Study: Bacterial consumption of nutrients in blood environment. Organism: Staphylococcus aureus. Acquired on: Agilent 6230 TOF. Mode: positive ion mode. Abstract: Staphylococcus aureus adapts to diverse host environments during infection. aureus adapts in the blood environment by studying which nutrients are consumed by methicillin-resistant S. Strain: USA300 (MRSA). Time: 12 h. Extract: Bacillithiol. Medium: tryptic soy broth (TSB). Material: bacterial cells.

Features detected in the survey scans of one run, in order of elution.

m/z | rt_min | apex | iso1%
208.148 | 11.52 | 7.5e3 | -
511.198 | 11.52 | 5.6e3 | -
543.157 | 11.53 | 3.5e4 | -
151.085 | 11.53 | 1.5e4 | -
752.379 | 11.53 | 1.2e4 | -
348.307 | 11.53 | 1.2e4 | -
803.234 | 11.53 | 1.1e4 | 30
341.119 | 11.55 | 4.3e4 | 16
212.180 | 11.55 | 3.4e4 | 15
165.104 | 11.55 | 2.2e4 | -
751.388 | 11.55 | 1.2e4 | -
419.051 | 11.55 | 6.8e3 | -
635.298 | 11.55 | 6.5e3 | -
357.223 | 11.57 | 2.4e4 | 40
749.398 | 11.57 | 1.6e4 | -
351.065 | 11.57 | 1.2e4 | -
199.147 | 11.57 | 1.0e4 | -
637.306 | 11.57 | 8.9e3 | -
757.446 | 11.57 | 8.6e3 | 48
586.435 | 11.57 | 7.6e3 | 68
779.434 | 11.57 | 6.6e3 | 55
852.481 | 11.57 | 6.6e3 | -
184.104 | 11.57 | 5.8e3 | -
207.065 | 11.58 | 2.9e4 | -
724.338 | 11.58 | 1.9e4 | -
149.067 | 11.58 | 1.2e4 | -
296.166 | 11.58 | 1.2e4 | -
251.185 | 11.58 | 5.9e3 | -
318.245 | 11.58 | 5.8e3 | -
274.182 | 11.60 | 3.2e4 | -
795.373 | 11.60 | 1.7e4 | 39
296.167 | 11.60 | 1.1e4 | -
338.209 | 11.60 | 7.8e3 | -
142.094 | 11.60 | 6.5e3 | -
706.327 | 11.60 | 5.8e3 | -
347.235 | 11.60 | 5.6e3 | -
375.112 | 11.62 | 7.4e3 | -
316.228 | 11.62 | 6.1e3 | -
110.064 | 11.63 | 4.5e4 | -
394.185 | 11.63 | 4.3e4 | -
200.044 | 11.63 | 3.0e4 | -
219.090 | 11.63 | 2.8e4 | -
236.107 | 11.63 | 1.8e4 | -
460.129 | 11.63 | 1.6e4 | -
438.148 | 11.63 | 1.0e4 | -
679.385 | 11.63 | 9.2e3 | -
273.173 | 11.63 | 9.0e3 | -
416.164 | 11.63 | 8.8e3 | -
657.398 | 11.63 | 8.3e3 | -
440.222 | 11.63 | 5.6e3 | -
465.364 | 11.63 | 5.5e3 | -
183.163 | 11.65 | 2.2e4 | -
301.256 | 11.65 | 8.1e3 | -
447.181 | 11.65 | 7.3e3 | -
852.395 | 11.67 | 9.1e3 | -
510.199 | 11.67 | 6.9e3 | -
431.175 | 11.67 | 6.9e3 | -
630.435 | 11.67 | 6.4e3 | -
174.160 | 11.67 | 6.3e3 | -
215.132 | 11.67 | 5.6e3 | -
1045.399 | 11.67 | 5.5e3 | -
253.207 | 11.68 | 1.4e4 | -
436.220 | 11.68 | 6.7e3 | -
577.352 | 11.70 | 3.6e4 | -
111.042 | 11.70 | 2.6e4 | -
457.190 | 11.70 | 2.2e4 | -
238.135 | 11.70 | 2.1e4 | -
278.694 | 11.70 | 1.7e4 | -
255.149 | 11.70 | 1.5e4 | -
349.230 | 11.70 | 1.4e4 | -
314.188 | 11.70 | 1.3e4 | -
578.364 | 11.70 | 1.3e4 | -
255.067 | 11.70 | 1.0e4 | -
564.218 | 11.70 | 6.9e3 | -
751.353 | 11.70 | 5.7e3 | -
478.226 | 11.70 | 5.5e3 | -
435.207 | 11.72 | 3.0e4 | -
282.149 | 11.72 | 2.9e4 | -
304.129 | 11.72 | 1.5e4 | -
266.168 | 11.72 | 1.4e4 | -
386.290 | 11.72 | 1.4e4 | -
222.162 | 11.72 | 1.2e4 | -
293.201 | 11.72 | 1.2e4 | -
205.135 | 11.72 | 7.7e3 | -
365.191 | 11.72 | 6.5e3 | -
70.065 | 11.75 | 4.4e4 | -
223.161 | 11.75 | 2.7e4 | -
115.086 | 11.75 | 1.9e4 | -
177.066 | 11.75 | 1.0e4 | -
246.147 | 11.77 | 1.6e4 | -
251.191 | 11.77 | 1.5e4 | -
250.183 | 11.77 | 1.3e4 | -
135.109 | 11.77 | 1.3e4 | -
765.417 | 11.78 | 1.2e4 | 48
310.208 | 11.78 | 9.4e3 | -
286.183 | 11.78 | 6.8e3 | -
344.226 | 11.78 | 6.0e3 | -
263.188 | 11.78 | 5.7e3 | -
663.449 | 11.78 | 5.6e3 | -
130.585 | 11.78 | 5.6e3 | -
